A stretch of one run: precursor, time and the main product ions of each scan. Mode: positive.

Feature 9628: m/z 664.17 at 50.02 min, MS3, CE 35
404.739:9
432.919:7
475.464:6
496.139:4
556.794:16
560.657:7
574.433:11
588.743:67
589.553:4
605.368:4
615.895:6
617.154:8
621.379:3
626.342:100
645.632:3

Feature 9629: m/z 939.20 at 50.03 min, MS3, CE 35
536.521:10
600.632:9
614.971:14
672.404:28
704.366:10
719.665:12
728.902:18
738.654:9
755.602:14
779.896:8
788.663:15
798.622:15
801.063:9
804.208:13
815.713:10
825.983:9
834.695:9
841.051:14
848.606:20
849.540:10
857.530:21
867.859:19
874.308:24
875.006:34
882.682:33
895.801:11
916.219:11
925.237:100

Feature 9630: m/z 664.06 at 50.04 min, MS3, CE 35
376.811:6
432.780:6
474.904:4
493.385:12
588.660:100
589.582:10
618.046:5
626.465:73

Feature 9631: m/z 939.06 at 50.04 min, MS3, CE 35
404.643:35
458.314:13
574.317:12
606.347:15
625.502:47
647.504:22
677.664:12
683.624:14
711.569:36
719.543:12
729.059:87
730.322:17
776.694:14
779.672:18
788.549:14
792.081:16
801.202:14
812.666:100
824.723:14
830.344:17
832.587:34
843.055:15
848.487:13
857.451:99
874.735:33
882.530:23
917.271:20
925.198:81

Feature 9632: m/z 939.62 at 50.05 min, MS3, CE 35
550.300:20
575.310:17
625.430:17
667.262:26
679.313:24
711.614:33
715.705:18
719.469:20
730.058:18
736.054:18
771.629:19
776.193:19
789.363:51
792.131:21
810.624:24
811.504:21
812.612:16
824.893:32
834.876:24
841.895:22
848.630:21
875.011:34
882.335:100
883.133:71
891.692:19
921.943:23
925.213:53
930.103:23

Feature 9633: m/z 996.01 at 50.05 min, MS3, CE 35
365.206:15
625.575:30
709.752:19
712.834:31
729.502:78
747.779:17
783.576:31
784.538:100
785.773:76
787.327:17
831.991:34
841.076:28
849.798:53
869.590:23
876.009:15
890.414:23
897.539:40
898.212:36
914.328:15
916.401:15
921.548:20
925.317:17
931.398:78
932.392:25
939.174:24
939.909:38
978.410:47
982.033:92

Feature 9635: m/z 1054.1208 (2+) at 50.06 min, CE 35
647.360:12
843.451:9
859.778:10
898.664:13
939.266:100
941.240:23
956.483:33
995.778:98
1013.519:16
1014.483:10
1094.656:20
1151.832:45
1152.855:20
1209.679:17
1264.763:15
1365.733:18
1460.894:41
1462.049:21
1666.934:28
1668.046:15
1931.474:9
1948.014:13
1952.864:11
1960.094:11
1981.042:23
1984.601:24
1993.114:17
1996.868:18

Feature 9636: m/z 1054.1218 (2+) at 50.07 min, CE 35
843.452:14
898.894:17
939.068:78
941.156:16
956.555:35
995.566:100
1013.736:26
1094.840:33
1151.763:70
1209.730:17
1264.903:24
1365.930:22
1461.028:63
1666.919:33
1892.993:11
1917.476:21
1948.099:15
1949.432:57
1953.877:54
1957.737:13
1976.769:45
1981.427:17
1983.484:26
1984.233:25
1988.853:24
1990.323:11
1993.715:12
1999.306:38

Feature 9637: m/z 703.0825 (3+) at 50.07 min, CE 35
588.864:5
626.520:8
654.796:4
664.233:92
683.591:4
834.236:20
939.239:100
995.766:55
1985.573:4
1999.036:8

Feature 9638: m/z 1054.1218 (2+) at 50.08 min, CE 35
843.430:10
898.729:14
899.698:10
939.318:80
940.111:16
941.236:18
956.521:27
957.600:13
995.951:100
996.712:19
1013.512:13
1014.546:10
1094.842:17
1095.847:14
1151.819:52
1152.794:34
1209.702:17
1264.875:16
1265.870:10
1365.805:17
1366.902:12
1460.934:41
1462.037:40
1463.093:10
1666.991:17
1667.963:20
1884.197:13
1956.034:25

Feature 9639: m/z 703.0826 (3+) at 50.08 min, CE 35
626.326:16
664.005:96
683.588:5
833.987:20
939.060:100
995.554:50
1900.650:12
1943.574:9
1960.718:6
1974.561:4
1976.585:4
1977.670:27
1979.347:10
1981.430:6
1988.313:7
1989.090:9
1991.241:30
1992.431:3

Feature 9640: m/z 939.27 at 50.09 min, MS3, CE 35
246.409:26
647.353:22
654.545:31
711.605:26
714.017:53
721.758:32
724.499:23
729.027:20
776.471:20
785.271:22
808.224:37
810.487:44
812.833:65
824.554:23
825.196:34
848.579:33
860.219:43
864.620:18
874.369:70
877.971:25
883.171:70
895.651:19
916.229:32
917.342:25
918.550:20
921.594:26
925.019:100
925.734:54

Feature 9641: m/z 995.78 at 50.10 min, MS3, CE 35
695.077:19
719.549:41
720.620:22
722.732:15
727.976:100
784.298:37
785.657:46
790.539:18
794.211:26
825.607:17
841.697:64
849.678:48
860.457:17
867.134:26
873.487:17
874.228:33
890.610:19
892.145:15
897.596:36
898.265:31
903.157:37
914.111:24
925.358:16
930.808:21
931.833:17
938.028:30
939.183:65
972.098:14

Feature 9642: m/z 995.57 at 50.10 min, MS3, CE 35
534.560:60
597.662:86
647.624:21
654.334:30
708.461:19
728.900:56
730.548:19
736.984:56
803.792:16
812.722:43
833.325:16
864.913:31
868.948:33
873.714:89
875.418:56
897.587:38
905.007:41
922.285:22
930.998:18
931.610:36
939.017:100
940.185:70
946.081:24
969.631:18
970.404:31
977.617:38
978.648:19
981.672:29

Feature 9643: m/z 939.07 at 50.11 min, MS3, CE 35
302.268:10
410.157:20
444.393:22
579.190:32
645.381:4
672.333:17
711.454:20
719.588:5
720.586:4
728.048:19
730.827:10
738.712:11
781.388:15
784.570:29
790.716:13
793.615:19
810.341:77
817.004:10
839.423:30
841.071:13
848.648:7
857.615:12
879.423:6
883.710:25
901.725:6
916.113:19
917.096:37
924.777:100

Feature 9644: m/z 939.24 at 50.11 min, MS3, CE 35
421.375:16
559.778:23
671.466:19
672.815:20
686.357:37
711.497:28
719.439:16
727.883:26
729.118:17
738.539:16
771.435:13
788.790:20
792.896:17
793.882:31
817.025:15
819.910:22
826.173:15
830.322:18
841.146:85
848.672:13
858.076:16
865.828:13
874.186:27
874.880:12
882.590:32
917.869:18
921.612:21
925.544:100

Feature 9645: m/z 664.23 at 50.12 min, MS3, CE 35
391.260:3
432.810:3
475.486:3
556.559:4
588.875:66
597.708:3
616.723:9
626.385:100

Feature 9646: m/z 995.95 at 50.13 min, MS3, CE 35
420.885:9
623.014:17
647.311:28
724.001:32
728.541:39
738.142:10
777.023:12
785.855:20
795.712:12
798.336:14
824.982:10
841.671:46
849.608:16
851.520:11
853.365:15
867.087:10
868.583:39
898.117:22
906.490:10
925.208:24
930.536:26
939.548:57
940.530:15
946.730:45
956.457:26
973.987:18
977.649:13
982.049:100

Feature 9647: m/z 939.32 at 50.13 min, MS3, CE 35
478.375:30
518.496:39
603.307:86
615.628:31
659.223:20
669.434:31
673.000:56
678.579:71
713.041:20
719.766:22
728.423:15
758.410:26
769.622:50
776.734:32
778.119:18
793.512:26
801.557:27
817.399:13
834.684:18
841.310:41
843.344:14
844.591:25
858.570:79
875.415:100
882.459:53
883.244:80
918.418:18
922.672:13

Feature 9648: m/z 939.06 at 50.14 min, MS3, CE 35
647.314:69
715.087:26
719.646:56
762.193:34
769.284:25
779.837:44
783.342:32
788.785:28
810.552:46
818.568:24
824.602:86
832.864:43
839.433:20
841.224:28
843.007:31
848.648:44
852.301:35
857.437:26
865.660:39
873.795:23
882.571:27
890.551:26
901.513:19
916.602:100
921.572:83
923.888:35
924.990:83
925.602:46

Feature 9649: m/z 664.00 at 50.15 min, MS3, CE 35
296.345:4
433.206:10
489.334:7
493.447:4
507.940:19
523.658:8
588.873:92
590.321:5
605.591:5
616.488:6
617.255:7
626.289:100
647.261:5
654.732:5
660.728:7

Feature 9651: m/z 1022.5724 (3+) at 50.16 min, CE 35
731.042:20
742.515:13
803.525:23
898.677:23
901.518:15
946.204:21
958.189:80
977.635:13
983.759:44
986.499:43
987.188:18
1084.652:50
1094.827:23
1151.810:38
1162.938:76
1191.271:11
1313.530:100
1418.703:25
1460.803:16
1941.355:18
1961.322:24
1966.562:12
1967.664:15
1968.622:22
1987.742:20
1993.393:16
1997.515:23
1999.668:52

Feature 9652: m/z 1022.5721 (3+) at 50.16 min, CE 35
731.284:10
742.524:11
803.503:12
804.134:13
898.666:16
901.691:13
946.052:30
958.214:64
983.752:49
986.522:29
987.156:21
1084.839:42
1094.817:20
1151.840:29
1163.100:73
1191.600:14
1313.595:100
1418.666:32
1460.926:14
1605.841:11
1915.508:14
1926.898:21
1944.105:13
1944.974:31
1967.651:26
1981.784:17
1990.763:10
1997.868:9

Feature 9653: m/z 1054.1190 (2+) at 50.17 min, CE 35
647.390:10
843.591:9
898.680:23
939.262:87
940.924:8
956.451:28
957.383:9
995.832:100
1013.498:17
1094.819:15
1095.914:12
1151.760:56
1152.844:28
1209.640:19
1264.727:17
1365.746:16
1461.011:51
1461.885:19
1590.028:12
1667.000:22
1668.072:15
1888.675:35
1936.635:9
1948.697:14
1949.611:15
1963.438:16
1987.076:9
1992.078:12

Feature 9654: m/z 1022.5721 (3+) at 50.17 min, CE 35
961.835:3
973.557:6
1810.828:4
1888.715:6
1890.820:6
1912.030:6
1915.162:3
1915.770:5
1922.933:5
1939.902:4
1946.328:14
1955.078:30
1959.695:8
1964.637:5
1973.134:16
1974.171:12
1979.359:100
1981.035:9
1983.895:9
1984.764:9
1986.078:5
1987.284:7
1987.997:18
1990.126:4
1991.567:28
1992.786:8
1993.889:4
1998.108:5

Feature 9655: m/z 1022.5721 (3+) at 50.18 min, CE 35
731.311:16
742.326:13
803.824:29
898.764:19
946.132:21
946.747:12
957.977:29
958.748:43
984.063:73
986.514:24
987.196:47
1084.649:17
1085.308:35
1094.688:16
1095.809:10
1151.849:24
1152.910:19
1163.083:46
1163.891:21
1191.795:11
1313.243:16
1313.968:100
1418.765:32
1419.538:20
1460.974:10
1461.968:13
1884.352:10
1995.047:38

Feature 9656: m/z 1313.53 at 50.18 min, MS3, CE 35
857.822:4
1044.792:3
1049.864:3
1232.398:5
1236.558:7
1239.741:5
1275.141:4
1283.194:14
1290.770:12
1299.439:100
1304.260:5

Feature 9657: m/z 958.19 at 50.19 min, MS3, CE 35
429.406:14
523.632:16
567.585:24
581.228:26
626.329:14
665.538:15
734.001:16
741.577:12
787.384:43
788.624:47
789.707:25
812.584:26
849.594:18
853.014:11
856.353:23
865.789:12
875.744:22
886.651:13
892.548:25
893.643:100
901.207:31
902.171:20
903.750:16
914.706:16
920.770:29
923.253:45
944.027:95
949.105:32

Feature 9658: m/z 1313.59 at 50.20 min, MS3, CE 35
994.052:4
1154.122:4
1162.950:11
1191.932:4
1231.931:6
1248.167:4
1291.181:8
1299.486:100

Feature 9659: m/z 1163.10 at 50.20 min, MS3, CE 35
719.695:63
777.236:22
848.633:4
901.052:9
925.014:3
959.743:18
1044.654:4
1072.627:21
1083.810:4
1090.431:16
1105.693:17
1141.024:10
1146.148:12
1148.809:100
1149.720:30
1150.396:7
1154.396:12

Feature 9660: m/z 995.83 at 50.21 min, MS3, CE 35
419.360:20
454.456:18
467.301:21
631.374:19
655.825:23
673.172:39
715.164:21
728.914:44
736.653:18
738.468:19
785.901:23
815.971:60
844.883:19
845.538:63
849.364:69
855.198:31
858.697:36
889.523:28
910.266:29
914.148:26
925.170:43
930.914:34
939.129:84
939.853:70
956.741:30
978.853:18
981.961:100
986.713:19

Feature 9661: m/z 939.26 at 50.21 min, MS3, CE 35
393.162:14
478.016:14
535.461:19
548.119:13
600.524:15
663.229:15
711.457:28
715.414:22
754.950:42
788.731:62
810.706:24
841.240:73
842.430:35
843.596:30
849.718:17
857.712:62
859.753:28
866.251:40
873.924:29
875.360:42
882.669:49
917.303:34
920.289:24
921.608:25
923.686:32
925.097:100
925.884:25
930.169:62

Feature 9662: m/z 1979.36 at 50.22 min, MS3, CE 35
1768.644:3
1809.715:4
1822.320:10
1843.953:19
1875.057:7
1892.085:6
1913.044:35
1922.097:13
1935.153:5
1941.099:3
1944.836:8
1945.909:7
1946.718:5
1948.571:4
1949.968:10
1952.403:6
1953.542:100
1955.313:94
1957.639:37
1960.897:10
1962.070:6
1964.448:4
1972.049:14
1974.283:6
1976.166:6
1977.414:9

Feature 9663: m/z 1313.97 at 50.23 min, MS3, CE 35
1291.659:9
1299.564:100
1300.340:43

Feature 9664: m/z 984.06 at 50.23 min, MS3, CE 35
398.807:8
538.146:10
556.879:100
599.000:12
698.897:11
751.099:11
777.805:17
781.542:15
789.300:47
834.490:12
908.616:9
911.047:51
919.142:11
923.644:43
929.515:13
931.624:37
936.813:9
946.214:77
959.135:56
961.175:6
965.727:33
967.669:30

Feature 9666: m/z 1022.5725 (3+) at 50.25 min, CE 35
730.831:23
898.726:26
945.932:46
946.762:19
958.312:63
983.823:55
986.763:61
1084.786:59
1094.713:18
1151.791:33
1162.681:33
1163.348:60
1313.360:33
1313.965:68
1418.381:24
1889.845:21
1933.443:39
1935.056:17
1935.998:34
1965.695:18
1968.513:23
1970.374:22
1989.809:48
1991.313:100
1993.151:68
1995.630:25
1998.130:16
1998.878:78

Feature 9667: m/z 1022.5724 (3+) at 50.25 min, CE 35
742.381:21
803.639:29
901.554:20
946.017:38
958.189:51
983.640:48
986.556:38
1084.525:40
1094.742:17
1151.806:31
1162.717:56
1191.349:18
1313.432:100
1418.453:22
1871.694:18
1873.434:29
1918.056:20
1928.428:23
1933.676:23
1942.572:54
1960.774:43
1973.780:19
1974.770:26
1977.411:36
1978.289:24
1980.683:61
1983.120:50
1988.188:16

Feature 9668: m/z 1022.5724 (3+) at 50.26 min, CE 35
731.229:18
742.359:19
803.682:28
898.664:18
901.664:15
946.229:40
958.312:83
959.155:14
977.966:16
984.003:81
986.488:23
987.226:54
1085.133:40
1094.750:24
1151.784:32
1152.923:24
1163.120:88
1163.919:19
1191.500:19
1313.722:100
1314.450:42
1418.766:44
1419.545:22
1949.098:17
1958.884:16
1984.809:15
1989.248:20
1995.005:62

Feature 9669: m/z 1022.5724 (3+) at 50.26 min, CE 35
986.645:29
1084.520:11
1094.811:10
1151.761:13
1313.241:17
1884.795:11
1893.703:13
1916.700:22
1923.003:100
1933.437:75
1935.648:11
1954.747:86
1955.805:24
1958.166:24
1960.073:45
1966.097:11
1969.152:18
1974.354:15
1975.722:62
1981.101:27
1982.637:14
1985.173:33
1989.891:35
1993.061:32
1993.854:21
1997.230:16
1999.296:12
1999.955:17

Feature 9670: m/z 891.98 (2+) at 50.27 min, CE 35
707.501:33
708.564:3
725.457:45
761.400:3
797.955:4
816.914:12
1057.543:100
1058.541:9
1156.703:7
1307.696:5

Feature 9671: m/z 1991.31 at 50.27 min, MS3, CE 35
1849.268:60
1867.772:9
1913.926:9
1920.097:6
1922.429:5
1924.163:7
1930.903:8
1934.815:30
1935.799:18
1938.020:100
1940.378:25
1944.250:27
1948.291:73
1950.897:7
1951.534:8
1958.874:43
1960.564:15
1963.996:5
1964.933:7
1968.096:5
1969.242:7
1969.957:33
1975.846:26
1976.718:6
1979.046:32
1981.432:22
1985.372:58
1987.624:7

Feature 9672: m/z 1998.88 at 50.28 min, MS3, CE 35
1841.364:3
1877.678:6
1887.818:5
1900.949:20
1911.978:4
1928.078:9
1934.833:18
1939.684:35
1946.254:4
1948.530:5
1954.379:8
1958.665:7
1959.937:32
1965.579:6
1966.960:10
1968.354:4
1969.854:59
1973.927:9
1976.190:27
1977.626:41
1978.768:9
1982.966:25
1989.218:7
1990.202:48
1991.463:10
1994.501:5
1996.030:100
1996.707:92

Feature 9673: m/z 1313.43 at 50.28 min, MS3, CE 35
582.452:5
621.165:6
781.948:7
885.614:6
890.710:7
1141.004:4
1171.746:4
1194.149:4
1239.771:8
1283.452:4
1291.183:9
1299.305:100
1300.026:4

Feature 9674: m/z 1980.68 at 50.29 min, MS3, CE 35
1834.477:10
1835.826:6
1860.355:31
1898.962:10
1900.783:30
1902.186:37
1903.249:14
1904.433:14
1919.408:11
1922.355:6
1929.158:8
1930.556:7
1932.436:9
1943.745:100
1944.484:15
1946.374:37
1951.125:35
1952.268:40
1954.346:8
1962.341:10
1963.426:10
1966.623:24
1968.487:29
1969.621:21
1972.461:8
1973.996:6
1975.966:6
1978.767:6

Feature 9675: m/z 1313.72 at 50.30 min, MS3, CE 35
842.698:4
1109.941:5
1132.415:10
1154.284:7
1169.788:3
1185.705:6
1239.960:4
1291.015:15
1299.830:100
1304.712:7

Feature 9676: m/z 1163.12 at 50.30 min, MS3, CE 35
411.742:7
623.023:4
724.098:11
1073.515:25
1140.217:5
1140.943:22
1149.119:100
1151.636:18
1155.004:44

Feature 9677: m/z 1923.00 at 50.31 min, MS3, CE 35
1642.996:32
1757.209:9
1785.029:10
1795.164:32
1804.357:10
1819.135:38
1842.671:36
1857.992:100
1861.126:13
1866.219:40
1869.178:39
1875.110:41
1879.427:13
1881.042:11
1881.668:17
1886.656:18
1887.286:16
1888.778:10
1890.211:9
1896.946:35
1898.381:14
1900.143:16
1903.173:13
1905.992:24
1910.280:60
1911.522:40
1914.737:39
1915.827:10

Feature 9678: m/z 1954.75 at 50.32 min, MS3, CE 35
1844.480:3
1896.322:9
1899.616:14
1904.759:12
1905.405:11
1918.024:5
1929.390:11
1932.980:6
1934.407:4
1936.502:4
1939.452:100
1942.611:16
1949.446:18
1950.774:3

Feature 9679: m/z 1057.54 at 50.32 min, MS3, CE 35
342.380:7
409.118:6
437.307:8
454.232:11
472.504:8
475.044:11
555.460:8
565.320:9
568.562:7
583.432:91
585.254:4
681.454:9
809.581:30
863.907:8
873.569:12
880.612:5
891.609:10
908.385:100
1039.782:20
1040.565:6

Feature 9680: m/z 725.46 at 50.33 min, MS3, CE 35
296.217:13
396.999:6
412.892:6
425.576:22
468.317:12
478.118:19
496.123:4
534.034:22
579.411:17
608.186:9
624.491:34
646.297:11
664.621:8
707.480:100
708.308:24

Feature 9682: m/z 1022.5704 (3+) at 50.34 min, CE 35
876.293:25
946.061:39
958.135:55
983.806:51
986.700:63
1094.670:45
1151.876:58
1162.895:73
1313.259:89
1313.973:38
1418.497:44
1460.910:33
1917.588:66
1927.058:85
1948.516:100
1949.249:80
1954.348:54
1958.346:49
1960.569:39
1963.764:40
1968.784:27
1971.923:33
1976.180:28
1980.063:54
1988.124:59
1988.860:78
1990.172:49
1999.707:44

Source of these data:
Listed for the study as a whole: food metagenome, blank sample
Instrument: LTQ-FT (Thermo Fisher Scientific)
Sample: food: Lactic acid bacteria beverages; organism: food metagenome
Project: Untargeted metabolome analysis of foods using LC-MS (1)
